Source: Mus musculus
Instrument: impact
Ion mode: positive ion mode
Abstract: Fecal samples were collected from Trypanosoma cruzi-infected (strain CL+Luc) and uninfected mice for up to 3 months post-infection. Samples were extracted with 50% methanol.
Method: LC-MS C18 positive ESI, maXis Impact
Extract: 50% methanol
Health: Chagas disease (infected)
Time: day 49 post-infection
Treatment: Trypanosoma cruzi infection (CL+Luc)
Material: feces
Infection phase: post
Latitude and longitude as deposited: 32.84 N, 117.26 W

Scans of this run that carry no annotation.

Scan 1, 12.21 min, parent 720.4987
717.4982 999
117.0963 850
717.2471 749
226.9551 680
133.0909 640
175.1373 622
233.1797 590
720.4906 523
717.7387 521
621.4126 507

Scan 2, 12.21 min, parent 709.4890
707.4710 999
709.4893 997
117.0969 909
707.7271 862
707.2252 788
706.9810 634
706.4876 587
186.1282 576
157.1254 513
99.0878 510

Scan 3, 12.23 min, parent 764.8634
764.8625 999
467.3116 199
496.3331 185
438.2903 176
409.2701 157
525.3549 132
447.2943 132
679.4603 122
389.2540 117
380.2500 115

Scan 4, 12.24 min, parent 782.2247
779.2047 999
779.5352 757
764.5332 701
778.8714 603
764.8628 430
779.8754 427
467.3112 403
737.5034 401
117.0967 374
764.1903 346

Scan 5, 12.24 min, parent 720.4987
117.0962 999
717.4851 753
175.1386 699
720.4922 585
592.3898 582
717.2416 479
700.2276 474
157.1281 456
226.9562 435
717.9788 419

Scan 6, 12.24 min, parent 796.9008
175.1388 999
489.3222 818
460.3055 775
496.3322 668
438.2892 631
402.2629 623
433.2816 582
525.3505 571
117.0965 560
518.3472 558

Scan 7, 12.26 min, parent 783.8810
783.8784 999
764.1924 212
764.5276 184
438.2917 158
467.3119 125
525.3527 120
496.3342 111
764.8662 105
117.0964 103
409.2703 100

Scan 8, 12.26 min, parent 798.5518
798.5540 999
117.0966 96
467.3119 85
489.3267 84
460.3050 72
431.2836 70
737.5065 68
576.3877 66
175.1383 63
518.3486 62

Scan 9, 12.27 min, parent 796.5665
117.0973 999
175.1380 946
438.2938 809
467.3123 785
781.5294 665
489.3257 650
554.3798 643
402.2663 636
409.2692 568
99.0861 565

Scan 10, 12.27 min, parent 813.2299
813.2278 999
540.3599 64
482.3170 62
424.2763 55
175.1387 50
467.3096 45
117.0964 42
438.2910 40
99.0867 40
598.4011 39

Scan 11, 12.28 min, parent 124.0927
124.0924 999
83.0673 221
122.1017 217
121.0940 76
106.0702 53
107.0688 49
66.0419 45
